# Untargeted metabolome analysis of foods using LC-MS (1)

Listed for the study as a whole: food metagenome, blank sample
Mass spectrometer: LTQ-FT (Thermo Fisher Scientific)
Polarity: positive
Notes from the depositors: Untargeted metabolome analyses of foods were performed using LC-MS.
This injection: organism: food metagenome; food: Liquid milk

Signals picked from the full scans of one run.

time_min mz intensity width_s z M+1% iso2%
5.15 204.086 3.9e3 14 - - -
5.21 843.092 6.4e3 19 - - -
5.21 560.321 3.5e3 18 - - -
5.27 172.169 1.5e4 43 - - -
5.27 962.247 4.7e3 20 - - -
5.32 1127.642 2.8e3 44 - - -
5.36 677.021 3.8e3 49 - - -
5.41 517.712 4.1e3 21 - - -
5.41 422.325 3.7e3 53 - - -
5.44 748.639 4.3e3 58 - - -
5.44 419.315 3.1e3 26 - - -
5.48 612.643 4.9e3 106 - - -
5.48 562.070 4.5e3 44 - - -
5.52 560.318 3.7e3 48 - - -
5.52 516.971 3.1e3 21 - - -
5.61 227.982 9.2e3 242 - - -
5.61 204.086 3.1e3 90 - - -
5.61 839.152 2.6e3 19 - - -
5.67 843.093 6.2e3 24 - - -
5.72 287.221 7.7e3 238 - - -
5.72 199.029 5.1e3 219 - - -
5.72 1221.988 3.3e3 36 - - -
5.72 675.747 3.1e3 44 - - -
5.76 1121.992 3.4e3 39 - - -
5.76 610.564 3.1e3 87 - - -
5.76 437.344 2.9e3 22 - - -
5.81 561.191 4.1e3 57 - - -
5.81 563.832 3.1e3 92 - - -
5.89 436.341 7.5e3 238 - - -
5.97 959.666 4.0e3 35 - - -
5.97 207.159 3.3e3 228 - - -
5.97 289.091 2.7e3 179 - - -
6.00 391.283 3.0e4 246 - - -
6.00 967.416 5.0e3 110 - - -
6.00 673.212 2.8e3 29 - - -
6.05 747.085 3.7e3 34 - - -
6.16 176.013 2.9e3 217 - - -
6.21 1104.808 2.6e3 32 - - -
6.29 560.320 3.1e3 81 - - -
6.33 266.232 5.9e3 233 - - -
6.33 516.973 3.2e3 43 - - -
6.37 249.206 1.1e4 233 - - -
6.37 847.057 2.6e3 28 - - -
6.46 519.210 3.6e3 155 - - -
6.46 846.063 2.8e3 11 - - -
6.51 962.240 4.0e3 12 - - -
6.51 750.207 3.4e3 18 - - -
6.62 1120.606 3.1e3 63 - - -
6.72 422.326 2.7e3 52 - - -
6.76 562.070 3.8e3 92 - - -
6.80 1121.982 3.4e3 42 - - -
6.99 673.223 2.7e3 71 - - -
7.05 392.287 8.7e3 250 - - -
7.10 748.637 3.4e3 25 - - -
7.24 324.206 2.9e4 264 - - -
7.27 1120.598 4.1e3 63 - - -
7.27 517.717 4.1e3 44 - - -
7.31 610.566 2.9e3 39 - - -
7.36 182.985 5.2e3 250 - - -
7.40 750.203 4.2e3 20 - - -
7.40 675.749 3.0e3 83 - - -
7.40 1124.115 2.8e3 20 - - -
7.40 1125.862 2.7e3 16 - - -
7.46 561.194 3.3e3 22 - - -
7.65 959.663 3.5e3 46 - - -
7.68 1221.995 3.2e3 63 - - -
8.06 959.680 3.3e3 20 - - -
8.13 964.825 4.4e3 51 - - -
8.13 517.715 3.8e3 47 - - -
8.20 967.414 3.6e3 43 - - -
8.24 612.643 3.8e3 25 - - -
8.29 279.159 3.4e3 113 - - -
8.33 959.660 3.5e3 32 - - -
8.33 519.210 2.6e3 34 - - -
8.49 419.314 2.6e3 65 - - -
8.65 677.019 3.7e3 55 - - -
8.82 1120.595 3.7e3 36 - - -
8.82 304.248 3.7e3 215 - - -
8.87 561.192 3.3e3 74 - - -
9.00 198.185 7.6e3 236 - - -
9.04 224.011 5.2e3 250 - - -
9.38 351.001 3.8e4 26 - - -
9.44 378.996 4.6e4 26 - - -
9.48 1120.611 5.7e4 28 - - -
9.48 441.930 4.8e4 30 - - -
9.48 169.046 4.3e4 24 - - -
9.48 562.072 4.1e4 19 - - -
9.52 711.899 5.1e4 19 - - -
9.52 467.926 4.6e4 22 - - -
9.56 194.059 5.1e4 26 - - -
9.56 846.060 4.8e4 27 - - -
9.56 540.934 4.4e4 24 - - -
9.56 283.026 4.4e4 34 - - -
9.61 560.759 5.5e4 22 - - -
9.61 193.061 3.0e4 30 - - -
9.99 195.087 4.5e3 30 - - -
10.08 172.169 6.9e3 38 - - -
10.08 283.263 4.9e3 28 - - -
10.13 471.217 2.8e4 25 - - -
10.13 324.206 2.5e4 57 1 24 -
10.13 391.283 2.1e4 38 1 25 -
10.13 198.185 6.0e3 30 - - -
10.13 266.232 3.9e3 23 - - -
10.20 457.201 1.4e4 20 - - -
10.20 309.165 1.1e4 20 - - -
10.20 199.029 3.0e3 25 - - -
10.27 249.206 8.7e3 32 - - -
10.27 199.987 7.4e3 28 - - -
10.27 147.113 6.1e3 15 - - -
10.27 227.982 5.8e3 33 - - -
10.32 287.221 5.9e3 34 - - -
10.32 182.985 5.7e3 30 - - -
10.37 342.139 1.3e4 15 - - -
10.37 325.112 8.1e3 36 - - -
10.60 226.952 3.8e4 23 - - -
10.60 294.938 3.3e4 19 - - -
10.60 396.872 2.3e4 24 - - -
10.60 464.861 1.8e4 23 - - -
10.68 480.832 5.5e4 24 - - -
10.68 752.785 5.4e4 24 - - -
10.68 174.938 4.1e4 36 - - -
10.68 600.838 2.7e4 28 - - -
10.76 674.475 2.1e4 20 - - -
10.91 1002.686 5.9e4 25 - - -
10.91 412.846 5.7e4 33 - - -
10.91 883.665 5.2e4 27 - - -
10.98 344.859 5.5e4 35 - - -
10.98 328.885 3.4e4 18 - - -
11.06 429.239 2.5e4 55 - - -
11.12 360.832 5.3e4 25 - - -
11.12 168.930 4.6e4 25 - - -
11.12 1125.880 4.0e4 30 - - -
11.37 677.017 5.3e4 85 - - -
11.37 730.304 4.2e4 8 - - -
11.61 1360.994 5.5e4 22 - - -
11.61 684.574 5.2e4 17 - - -
11.61 517.338 4.0e4 28 - - -
11.61 684.216 2.4e4 24 - - -
11.65 747.091 5.7e4 26 - - -
11.65 675.746 5.3e4 73 - - -
11.65 667.120 4.4e4 25 - - -
11.65 685.726 4.3e4 31 - - -
11.65 685.808 4.3e4 22 - - -
11.65 1361.476 4.2e4 22 - - -
11.65 518.088 4.0e4 20 - - -
11.65 684.439 3.1e4 20 - - -
11.65 684.529 2.5e4 28 - - -
11.65 684.168 2.3e4 18 - - -
11.69 686.078 5.8e4 20 - - -
11.69 685.637 5.6e4 26 3 74 -
11.69 685.684 5.6e4 25 3 76 -
11.69 841.124 5.2e4 33 - - -
11.69 562.067 5.1e4 22 - - -
11.69 846.064 4.0e4 28 - - -
11.69 686.434 3.3e4 28 - - -
11.69 684.393 2.9e4 28 - - -
11.73 488.168 5.8e4 31 - - -
11.73 1125.873 4.8e4 27 - - -
11.73 610.564 3.8e4 36 - - -
11.73 684.303 2.6e4 23 - - -
11.73 684.483 2.6e4 31 - - -
11.73 684.122 1.7e4 25 - - -
11.77 684.801 5.1e4 9 - - -
11.77 684.710 3.8e4 12 - - -
11.80 615.797 3.7e4 15 - - -
11.85 603.154 5.0e4 38 - - -
11.85 1054.308 2.9e4 16 - - -
11.89 883.255 5.0e4 19 - - -
11.89 497.125 4.4e4 12 - - -
11.89 1127.613 3.6e4 12 - - -
11.94 883.266 5.0e4 17 2 62 -
11.98 932.261 1.9e4 13 - - -
12.02 132.077 3.0e4 11 - - -
12.02 638.184 1.8e4 7 - - -
12.04 244.092 5.8e4 11 - - -
12.04 512.148 4.4e4 11 - - -
12.04 854.264 3.8e4 9 - - -
12.04 816.311 2.2e4 9 - - -
12.07 671.961 1.3e4 27 - - -
12.09 788.310 1.9e4 18 - - -
12.09 786.213 1.7e4 10 - - -
12.09 676.243 1.5e4 13 - - -
12.09 774.119 1.1e4 7 - - -
12.13 441.183 5.7e4 11 - - -
12.13 515.220 4.8e4 13 - - -
12.13 612.644 3.1e4 8 - - -
12.16 764.220 3.8e4 15 - - -
12.19 348.069 6.0e4 18 - - -
12.19 619.218 3.6e4 13 - - -
12.19 787.272 2.4e4 12 - - -
12.19 705.136 2.3e4 11 - - -
12.19 422.105 2.1e4 11 - - -
12.19 292.102 1.6e4 9 - - -
12.23 519.182 5.5e4 12 - - -
12.23 748.247 1.8e4 19 - - -
12.23 442.041 8.9e3 18 - - -
12.28 433.019 2.8e4 25 - - -
12.32 607.207 2.9e4 16 - - -
12.36 337.160 6.0e4 15 - - -
12.36 569.158 1.2e4 14 - - -
12.39 425.176 4.4e4 15 - - -
12.39 663.174 3.9e4 18 - - -
12.39 715.106 2.1e4 17 - - -
12.39 822.739 2.0e4 21 - - -
12.39 1054.327 9.9e3 20 - - -
12.43 353.166 3.2e4 32 - - -
12.43 480.628 2.6e4 25 - - -
12.43 682.137 2.4e4 53 - - -
12.43 588.162 2.3e4 18 - - -
12.43 483.068 1.6e4 26 - - -
12.43 653.104 1.1e4 11 - - -
12.46 651.685 4.9e4 21 1 16 -
12.46 617.126 4.7e4 23 - - -
12.46 662.186 3.4e4 15 - - -
12.46 533.083 2.7e4 16 - - -
12.46 823.252 2.1e4 14 - - -
12.46 564.137 2.1e4 20 - - -
12.46 836.128 2.1e4 36 - - -
12.46 935.109 1.9e4 19 - - -
12.46 727.201 1.8e4 38 - - -
12.46 595.080 1.7e4 13 - - -
12.46 959.261 1.4e4 19 - - -
12.46 480.493 1.2e4 9 - - -
12.50 591.174 5.4e4 18 2 62 -
12.50 530.660 3.5e4 13 - - -
12.50 1066.318 3.1e4 58 - - -
12.50 420.115 2.7e4 13 - - -
12.50 959.675 2.5e4 38 - - -
12.50 244.079 2.4e4 26 - - -
12.50 762.232 2.3e4 11 - - -
12.50 701.716 2.0e4 11 - - -
12.50 562.069 1.4e4 37 - - -
12.50 660.124 1.1e4 11 - - -
12.50 710.236 1.1e4 23 - - -
12.53 581.240 2.8e4 21 - - -
12.53 676.098 2.5e4 20 - - -
12.53 798.122 2.0e4 19 - - -
12.57 799.124 3.7e4 21 - - -
12.57 580.153 2.9e4 10 - - -
12.57 618.128 2.8e4 25 - - -
12.57 750.205 2.5e4 37 - - -
12.57 643.698 1.1e4 27 - - -
12.61 781.156 2.9e4 26 - - -
12.61 385.144 2.2e4 22 - - -
12.61 1044.394 1.7e4 31 - - -
12.61 839.148 1.7e4 22 - - -
12.61 381.045 7.6e3 31 - - -
12.66 859.126 6.0e4 26 1 25 -
12.66 555.086 3.8e4 15 - - -
12.66 449.188 2.5e4 12 - - -
12.66 612.643 1.8e4 12 - - -
12.66 1120.609 1.5e4 22 - - -
12.66 159.051 1.4e4 17 - - -
12.66 455.012 1.2e4 12 - - -
12.70 455.188 4.9e4 10 - - -
12.74 745.268 3.7e4 24 1 30 -
12.74 564.772 1.9e4 12 - - -
12.74 735.837 8.7e3 14 - - -
12.74 706.198 7.3e3 12 - - -
12.77 387.188 1.7e4 10 - - -
12.77 696.723 1.5e4 14 - - -
12.77 736.156 1.3e4 27 - - -
12.77 835.138 9.4e3 21 - - -
12.77 484.141 8.8e3 23 - - -
12.82 705.181 1.4e4 14 - - -
12.82 345.128 1.4e4 172 - - -
12.86 506.151 1.4e4 17 - - -
12.86 805.182 1.2e4 25 - - -
12.86 711.193 1.1e4 34 - - -
12.86 503.068 1.0e4 9 - - -
12.90 883.758 3.2e4 33 2 76 -
12.90 774.130 2.2e4 33 - - -
12.90 696.224 1.8e4 26 - - -
12.90 456.069 1.1e4 19 - - -
12.90 1054.829 9.4e3 21 - - -
12.90 841.115 8.8e3 16 - - -
12.93 704.715 2.0e4 38 - - -
12.93 442.104 1.8e4 42 1 27 -
12.93 807.171 1.8e4 30 - - -
12.93 163.060 7.2e3 17 - - -
12.93 198.185 7.1e3 38 - - -
12.96 672.173 5.7e4 14 - - -
12.96 330.058 3.5e4 12 - - -
12.96 765.206 2.7e4 21 - - -
12.96 656.199 2.4e4 14 - - -
12.96 688.136 2.4e4 14 - - -
12.96 370.584 2.2e4 38 2 42 -
12.96 727.258 2.0e4 15 - - -
12.96 287.196 1.8e4 9 - - -
12.96 423.089 1.6e4 18 - - -
12.96 274.092 1.5e4 12 - - -
12.96 687.132 1.4e4 13 - - -
12.96 749.234 1.2e4 16 - - -
12.96 144.102 9.8e3 9 - - -
12.96 1051.314 9.6e3 18 - - -
12.96 934.106 8.5e3 31 - - -
12.96 674.167 8.1e3 13 - - -
12.96 773.129 6.5e3 21 - - -
13.01 603.149 1.5e4 29 - - -
13.01 755.203 8.8e3 14 - - -
13.01 307.102 8.0e3 30 - - -
13.01 685.386 5.6e3 11 - - -
13.05 709.193 3.9e4 14 - - -
13.05 533.155 1.5e4 34 2 52 -
13.05 659.141 1.1e4 23 - - -
13.05 540.643 6.4e3 22 - - -
13.09 696.732 9.3e3 12 - - -
13.09 325.210 8.2e3 22 - - -
13.09 385.092 7.8e3 22 - - -
13.09 766.210 7.7e3 12 - - -
13.12 502.216 7.5e3 14 - - -
13.12 737.163 6.6e3 14 - - -
13.12 392.286 5.7e3 18 - - -
13.16 839.140 1.3e4 57 - - -
13.21 676.228 4.4e4 24 1 23 -
13.21 437.061 2.5e4 33 - - -
13.21 778.142 1.1e4 27 - - -
13.21 689.249 6.4e3 15 - - -
13.26 442.039 3.7e4 33 - - -
13.26 836.124 3.3e4 39 - - -
13.26 240.051 2.8e4 33 - - -
13.26 802.315 2.6e4 12 - - -
13.26 494.013 1.4e4 15 - - -
13.26 1122.336 1.0e4 17 - - -
13.26 441.053 5.2e3 29 - - -
13.31 495.018 2.6e4 36 - - -
13.31 444.053 1.0e4 12 - - -
13.37 542.055 4.8e4 17 - - -
13.37 544.073 3.8e4 17 - - -
13.37 686.037 3.4e4 20 - - -
13.37 930.979 1.2e4 20 - - -
13.37 289.092 4.8e3 59 - - -
13.43 563.831 5.2e4 17 - - -
13.43 329.006 5.1e4 31 - - -
13.43 614.738 4.6e4 17 - - -
13.43 517.714 4.5e4 17 - - -
13.43 673.214 4.4e4 23 - - -
13.43 560.318 3.9e4 17 - - -
13.43 287.979 2.9e4 23 - - -
13.43 1026.021 2.3e4 16 - - -
13.43 423.090 2.3e4 20 - - -
13.48 423.016 5.5e4 13 - - -
13.48 964.820 4.8e4 17 - - -
13.48 535.948 3.7e4 16 - - -
13.48 747.087 3.0e4 17 - - -
13.48 1124.108 1.9e4 54 - - -
13.54 215.016 5.7e4 13 - - -
13.54 524.198 3.1e4 15 - - -
13.54 360.032 3.1e4 9 - - -
13.54 561.194 2.2e4 37 - - -
13.54 748.639 2.0e4 38 - - -
13.60 298.114 1.7e4 8 - - -
13.60 333.985 1.3e4 27 - - -
13.64 573.104 2.6e4 60 - - -
13.64 366.108 2.6e4 194 - - -
13.64 257.113 2.2e4 14 - - -
13.64 765.124 1.6e4 22 - - -
13.64 818.042 1.3e4 22 - - -
13.64 357.138 1.0e4 40 - - -
13.69 557.122 2.5e4 80 - - -
13.69 687.046 2.2e4 25 - - -
13.69 591.071 1.8e4 90 - - -
13.69 587.072 1.2e4 57 - - -
13.73 843.099 1.5e4 19 - - -
13.73 643.191 1.3e4 33 - - -
13.77 326.116 1.3e4 120 - - -
13.77 836.119 1.1e4 22 - - -
13.81 709.229 2.9e4 50 - - -
13.81 242.982 1.1e4 25 - - -
13.81 745.286 1.0e4 28 - - -
13.81 587.186 4.8e3 28 - - -
13.91 962.238 1.3e4 20 - - -
13.91 605.112 1.1e4 36 - - -
13.91 295.024 1.0e4 41 - - -
13.91 953.188 7.8e3 42 - - -
13.96 472.166 1.8e4 23 - - -
13.96 765.148 7.7e3 21 - - -
13.96 685.054 2.8e3 21 3 144 -
14.06 899.238 1.6e4 46 - - -
14.06 674.478 6.0e3 21 - - -
14.06 937.203 5.4e3 41 - - -
14.11 669.232 1.2e4 83 - - -
14.11 487.167 7.1e3 16 - - -
14.11 727.196 6.5e3 41 - - -
14.15 1044.374 8.5e3 49 - - -
14.15 682.128 6.6e3 46 - - -
14.15 774.136 5.4e3 46 - - -
14.15 929.193 4.7e3 16 - - -
14.15 723.034 4.7e3 28 - - -
14.20 901.224 3.6e4 84 - - -
14.20 559.108 3.5e4 75 - - -
14.20 613.804 1.5e4 38 - - -
14.20 899.231 1.4e4 72 1 53 -
14.20 696.217 1.2e4 48 2 78 -
14.20 525.164 1.1e4 91 - - -
14.20 433.019 9.9e3 54 - - -
14.20 629.168 8.9e3 83 - - -
14.20 399.111 6.8e3 19 - - -
14.20 595.083 4.9e3 10 - - -
14.20 916.200 4.8e3 36 - - -
